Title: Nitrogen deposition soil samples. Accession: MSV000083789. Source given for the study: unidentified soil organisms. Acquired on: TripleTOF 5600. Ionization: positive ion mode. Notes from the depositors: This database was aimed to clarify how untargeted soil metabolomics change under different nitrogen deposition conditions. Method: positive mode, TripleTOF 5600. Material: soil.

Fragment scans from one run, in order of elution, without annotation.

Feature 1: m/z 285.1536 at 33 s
weak, 0-15% at m/z 110.9564, 139.0326, 201.9748.
medium, 15-50% at m/z 108.9629, 109.9626, 138.9689, 139.9738, 182.9633, 184.9580.
strong, 50-100% at m/z 183.9632.

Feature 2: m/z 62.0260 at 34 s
weak, 0-15% at m/z 50.9943.
medium, 15-50% at m/z 40.9921, 42.0397.
strong, 50-100% at m/z 49.9891.

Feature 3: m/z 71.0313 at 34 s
weak, 0-15% at m/z 40.0217, 41.0302, 41.9934, 50.5163, 50.9902, 55.5145, 60.5126.
medium, 15-50% at m/z 40.9904, 42.0364.
strong, 50-100% at m/z 49.9902.

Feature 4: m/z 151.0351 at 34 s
weak, 0-15% at m/z 84.9600, 86.9940, 114.9876.
medium, 15-50% at m/z 66.0216, 110.0085.
strong, 50-100% at m/z 68.9837.

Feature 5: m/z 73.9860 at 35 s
weak, 0-15% at m/z 42.0367, 51.9861, 61.0149.
medium, 15-50% at m/z 49.9906, 50.9918.
strong, 50-100% at m/z 56.9673.

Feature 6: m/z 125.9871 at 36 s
weak, 0-15% at m/z 56.9669, 71.9539.
medium, 15-50% at m/z 40.9734.
strong, 50-100% at m/z 84.9607.

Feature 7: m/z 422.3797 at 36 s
weak, 0-15% at m/z 198.9398.
medium, 15-50% at m/z 84.9616, 140.9164, 170.9271, 170.9383, 344.8784.
strong, 50-100% at m/z 214.9196.

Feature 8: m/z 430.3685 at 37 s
weak, 0-15% at m/z 84.9601, 186.9189, 198.9467.
medium, 15-50% at m/z 140.9196, 170.9232, 344.8626.
strong, 50-100% at m/z 214.9187.

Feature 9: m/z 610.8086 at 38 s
weak, 0-15% at m/z 90.9784, 344.8849, 350.8967.
medium, 15-50% at m/z 214.9157, 220.9281, 344.8679, 445.0428, 542.8229, 565.0757.
strong, 50-100% at m/z 474.8359.

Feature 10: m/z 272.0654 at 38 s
medium, 15-50% at m/z 97.0292, 110.9771, 140.9831, 158.9982, 170.9956, 182.0308, 182.9981, 219.0172.
strong, 50-100% at m/z 98.9755, 201.0051.

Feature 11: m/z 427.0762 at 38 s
medium, 15-50% at m/z 98.9750, 158.9942, 170.9940, 201.0087, 321.0485.
strong, 50-100% at m/z 182.9954, 243.0156, 261.0263, 381.0706, 427.0744.

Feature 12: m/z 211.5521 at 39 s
weak, 0-15% at m/z 68.9666, 69.0352, 73.0309, 85.0293, 97.0305, 170.9940, 201.0094.
medium, 15-50% at m/z 110.9756, 158.9957.
strong, 50-100% at m/z 98.9756.

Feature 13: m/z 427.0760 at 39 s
medium, 15-50% at m/z 98.9751, 158.9951, 170.9979, 201.0071, 321.0506.
strong, 50-100% at m/z 182.9967, 243.0165, 261.0285, 381.0681, 427.0765.

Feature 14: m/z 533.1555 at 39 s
weak, 0-15% at m/z 191.0392, 219.0177, 243.0175, 261.0307, 321.0504.
medium, 15-50% at m/z 182.0325, 272.0656, 281.0729, 381.0728.
strong, 50-100% at m/z 362.0965.

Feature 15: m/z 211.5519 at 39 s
weak, 0-15% at m/z 56.9670, 68.9658, 73.0298, 85.0280, 97.0291, 124.9918, 170.9985.
medium, 15-50% at m/z 110.9753, 158.9969.
strong, 50-100% at m/z 98.9753.

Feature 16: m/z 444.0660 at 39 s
medium, 15-50% at m/z 98.9756, 158.9963, 170.9952, 182.9960, 201.0067, 243.0167, 261.0280, 282.0121, 381.0686.
strong, 50-100% at m/z 444.0643.

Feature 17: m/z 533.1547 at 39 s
weak, 0-15% at m/z 158.9957, 182.0334, 219.0183, 261.0287, 381.0734, 441.0904.
medium, 15-50% at m/z 191.0382, 272.0658, 281.0698.
strong, 50-100% at m/z 362.0941.

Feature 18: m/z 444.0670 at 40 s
medium, 15-50% at m/z 98.9753, 158.9957, 170.9964, 182.9963, 201.0058, 243.0174, 261.0296, 282.0128, 381.0701.
strong, 50-100% at m/z 444.0662.

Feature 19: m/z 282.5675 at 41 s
weak, 0-15% at m/z 89.0622, 158.0470, 158.9971, 160.9600, 184.0565, 240.0156.
medium, 15-50% at m/z 110.9737, 178.9324.
strong, 50-100% at m/z 98.9749, 104.1067.

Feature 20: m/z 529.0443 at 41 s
weak, 0-15% at m/z 203.0524, 243.0193, 243.9774, 346.0096, 444.0581, 444.0689.
medium, 15-50% at m/z 183.9536, 285.9891.
strong, 50-100% at m/z 365.1073, 466.0521.

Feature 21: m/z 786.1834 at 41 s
weak, 0-15% at m/z 243.0168, 261.0298, 282.0112, 381.0743, 441.0859, 723.1888.
medium, 15-50% at m/z 786.1807.
strong, 50-100% at m/z 444.0657.

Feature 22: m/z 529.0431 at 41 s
weak, 0-15% at m/z 203.0530, 243.9741, 261.0331, 285.9886, 345.9930, 346.0112, 444.0582.
medium, 15-50% at m/z 183.9511.
strong, 50-100% at m/z 365.1049, 466.0471.

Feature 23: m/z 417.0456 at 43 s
weak, 0-15% at m/z 321.0422.
medium, 15-50% at m/z 85.0283, 98.9758, 143.0042, 170.9983, 243.0211.
strong, 50-100% at m/z 159.0039, 182.9966, 261.0302, 381.0607.

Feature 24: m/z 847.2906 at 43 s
weak, 0-15% at m/z 326.1071, 343.1278.
medium, 15-50% at m/z 145.0514, 163.0582, 204.0862, 365.0898, 505.1574, 505.2008.
strong, 50-100% at m/z 325.1186, 365.1139.

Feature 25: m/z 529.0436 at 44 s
weak, 0-15% at m/z 113.0026, 183.0023, 243.9794, 381.0689, 444.0527.
medium, 15-50% at m/z 183.9536, 285.9799, 346.0056, 466.0535.
strong, 50-100% at m/z 365.1080.

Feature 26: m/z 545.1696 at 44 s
weak, 0-15% at m/z 184.0691, 186.0626, 199.9253, 203.0640, 365.0841.
medium, 15-50% at m/z 301.9417.
strong, 50-100% at m/z 365.1079.

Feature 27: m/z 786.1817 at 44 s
weak, 0-15% at m/z 159.0005, 243.0153, 261.0286, 282.0173, 381.0638, 723.1829, 723.2022.
medium, 15-50% at m/z 786.1823.
strong, 50-100% at m/z 444.0635.

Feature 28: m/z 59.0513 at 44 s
weak, 0-15% at m/z 42.0129, 53.0051, 59.0475.
strong, 50-100% at m/z 43.0201.

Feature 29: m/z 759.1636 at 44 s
weak, 0-15% at m/z 243.0164, 261.0253, 417.0384, 723.2340.
medium, 15-50% at m/z 417.0580, 441.1051, 723.1719.
strong, 50-100% at m/z 381.0763, 723.2071.

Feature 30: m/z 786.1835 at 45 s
weak, 0-15% at m/z 158.9960, 261.0249, 282.0154, 381.0704, 606.1115.
medium, 15-50% at m/z 723.1880, 786.1746.
strong, 50-100% at m/z 444.0662.

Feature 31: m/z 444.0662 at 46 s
weak, 0-15% at m/z 98.9767, 201.0065, 282.0074.
medium, 15-50% at m/z 158.9970, 182.9957, 243.0189, 321.0511, 381.0690.
strong, 50-100% at m/z 261.0280, 444.0679.

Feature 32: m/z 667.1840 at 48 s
weak, 0-15% at m/z 127.0376, 289.0892, 341.0153, 343.1290, 365.1072.
medium, 15-50% at m/z 85.0283, 145.0492, 429.0862.
strong, 50-100% at m/z 163.0608, 325.1126.

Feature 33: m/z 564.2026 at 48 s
weak, 0-15% at m/z 46.0720, 138.0571, 278.9445.
medium, 15-50% at m/z 168.0665, 204.0840, 218.9265, 222.0159, 222.1001, 365.0947.
strong, 50-100% at m/z 501.0149.

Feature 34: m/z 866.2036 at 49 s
weak, 0-15% at m/z 325.1131, 723.1694, 786.2046, 786.2205.
medium, 15-50% at m/z 381.0608.
strong, 50-100% at m/z 444.0668, 786.1786.

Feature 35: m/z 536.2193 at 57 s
weak, 0-15% at m/z 73.0466, 85.0307, 145.0484, 326.9634, 503.1120.
medium, 15-50% at m/z 147.0650, 163.0582, 341.0070.
strong, 50-100% at m/z 281.0494, 415.0271.

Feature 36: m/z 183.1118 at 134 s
weak, 0-15% at m/z 42.0349, 55.9459.
medium, 15-50% at m/z 77.0412.
strong, 50-100% at m/z 80.0481, 97.0784, 98.0583, 139.0855.

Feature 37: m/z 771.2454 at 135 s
weak, 0-15% at m/z 398.0847, 414.0945, 599.1580, 753.2402.
strong, 50-100% at m/z 771.2569.

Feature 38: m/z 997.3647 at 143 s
weak, 0-15% at m/z 177.0771, 353.1493.
strong, 50-100% at m/z 997.3776.

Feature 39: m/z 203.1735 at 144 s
weak, 0-15% at m/z 67.0538, 77.0399, 83.9938.
medium, 15-50% at m/z 71.9531, 84.9596, 111.9836, 145.0728.
strong, 50-100% at m/z 46.0675, 101.9507.

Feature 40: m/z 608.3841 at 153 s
weak, 0-15% at m/z 45.0375, 89.0598, 175.0963.
medium, 15-50% at m/z 133.0853, 177.1098, 591.3401.
strong, 50-100% at m/z 591.3695, 608.3779.

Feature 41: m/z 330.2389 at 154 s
weak, 0-15% at m/z 220.8696, 231.0872, 231.1647, 249.1272.
medium, 15-50% at m/z 69.0747, 72.0833, 98.9855, 213.1546.
strong, 50-100% at m/z 86.0978, 185.1606.

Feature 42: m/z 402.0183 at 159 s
weak, 0-15% at m/z 58.0669, 59.0746, 145.1036, 177.0573, 190.9669, 321.0685.
medium, 15-50% at m/z 322.0589.
strong, 50-100% at m/z 132.1011, 402.0179.

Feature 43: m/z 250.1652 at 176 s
weak, 0-15% at m/z 55.9349, 80.0507, 91.0581, 101.0650, 146.0579, 161.1204, 172.0423.
medium, 15-50% at m/z 84.9573, 185.0677.
strong, 50-100% at m/z 46.0682.

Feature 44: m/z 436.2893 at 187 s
weak, 0-15% at m/z 46.0687, 149.0219, 260.0711, 274.0839, 350.2577, 400.0974, 418.1484, 419.1592.
medium, 15-50% at m/z 87.0447.
strong, 50-100% at m/z 436.2903.

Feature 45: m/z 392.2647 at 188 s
weak, 0-15% at m/z 43.0216, 58.0674, 149.0222, 150.0252, 306.2318.
strong, 50-100% at m/z 87.0445, 392.2640.

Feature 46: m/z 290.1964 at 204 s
medium, 15-50% at m/z 79.0545, 91.0560, 111.0795, 158.8951, 185.9122, 207.0321.
strong, 50-100% at m/z 84.9597, 156.8896, 188.9145, 195.1006.

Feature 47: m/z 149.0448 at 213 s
weak, 0-15% at m/z 46.9975, 61.0133, 91.0572, 93.0326, 121.0295.
medium, 15-50% at m/z 65.0410, 73.0476, 75.0268.
strong, 50-100% at m/z 115.0018, 133.0121.

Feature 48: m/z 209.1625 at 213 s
weak, 0-15% at m/z 73.0478, 77.0406, 79.0539, 81.0707, 191.0166.
medium, 15-50% at m/z 85.9704, 135.0844.
strong, 50-100% at m/z 45.0361, 133.0117, 149.0459.

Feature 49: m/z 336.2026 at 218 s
weak, 0-15% at m/z 69.0354, 87.0439, 101.0600, 111.8919, 123.0830, 155.0694, 156.8904, 295.0439, 319.1488.
strong, 50-100% at m/z 46.0684.

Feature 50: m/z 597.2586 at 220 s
weak, 0-15% at m/z 229.1456.
medium, 15-50% at m/z 121.0633, 177.0553, 597.2520.
strong, 50-100% at m/z 147.0441, 284.1206, 314.1409, 597.2661.

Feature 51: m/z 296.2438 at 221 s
weak, 0-15% at m/z 45.0359, 45.0450, 101.1001, 133.0858, 149.0256, 251.1963, 296.2401.
medium, 15-50% at m/z 89.0609, 251.1783.
strong, 50-100% at m/z 46.0683.

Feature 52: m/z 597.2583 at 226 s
weak, 0-15% at m/z 147.0433, 151.0397, 177.0561, 191.0664, 341.0917.
medium, 15-50% at m/z 121.0657, 284.1234, 460.1784.
strong, 50-100% at m/z 218.0808, 597.2597.

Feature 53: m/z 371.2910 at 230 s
weak, 0-15% at m/z 101.0567, 265.0196, 273.1824, 281.0488, 291.2076, 308.2160.
medium, 15-50% at m/z 250.9670.
strong, 50-100% at m/z 73.0485, 267.0006, 355.0677.

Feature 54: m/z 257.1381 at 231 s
weak, 0-15% at m/z 56.9658, 77.0400, 91.0594.
medium, 15-50% at m/z 136.9333, 181.0526.
strong, 50-100% at m/z 211.0627, 257.1349.

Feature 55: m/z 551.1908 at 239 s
medium, 15-50% at m/z 175.0371, 223.0567, 293.0834, 309.0735, 337.1058, 355.1053.
strong, 50-100% at m/z 133.0626, 310.0845, 325.1083, 551.1952.

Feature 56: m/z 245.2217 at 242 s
weak, 0-15% at m/z 185.9495, 200.1635.
medium, 15-50% at m/z 46.0682, 115.0384, 116.9634, 128.9533, 155.0010, 183.1340.
strong, 50-100% at m/z 72.9382, 113.9636.

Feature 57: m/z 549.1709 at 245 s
medium, 15-50% at m/z 145.0296, 310.0775, 323.0858, 325.1021, 355.1052, 453.2696, 467.2063, 468.2342.
strong, 50-100% at m/z 177.0525, 549.1770.

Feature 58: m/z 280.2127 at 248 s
weak, 0-15% at m/z 57.0713, 65.0421, 80.0492, 93.0330, 121.0268, 122.0308, 202.0495.
strong, 50-100% at m/z 46.0682, 149.0226, 150.0265.

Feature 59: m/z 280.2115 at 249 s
weak, 0-15% at m/z 57.0718, 93.0335, 94.0388, 117.9345, 121.0381, 122.0346.
medium, 15-50% at m/z 121.0275.
strong, 50-100% at m/z 46.0685, 149.0233, 150.0266.

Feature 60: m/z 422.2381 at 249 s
weak, 0-15% at m/z 79.0571, 80.0454, 119.0860.
medium, 15-50% at m/z 77.0413, 101.0657, 142.0841.
strong, 50-100% at m/z 46.0679.
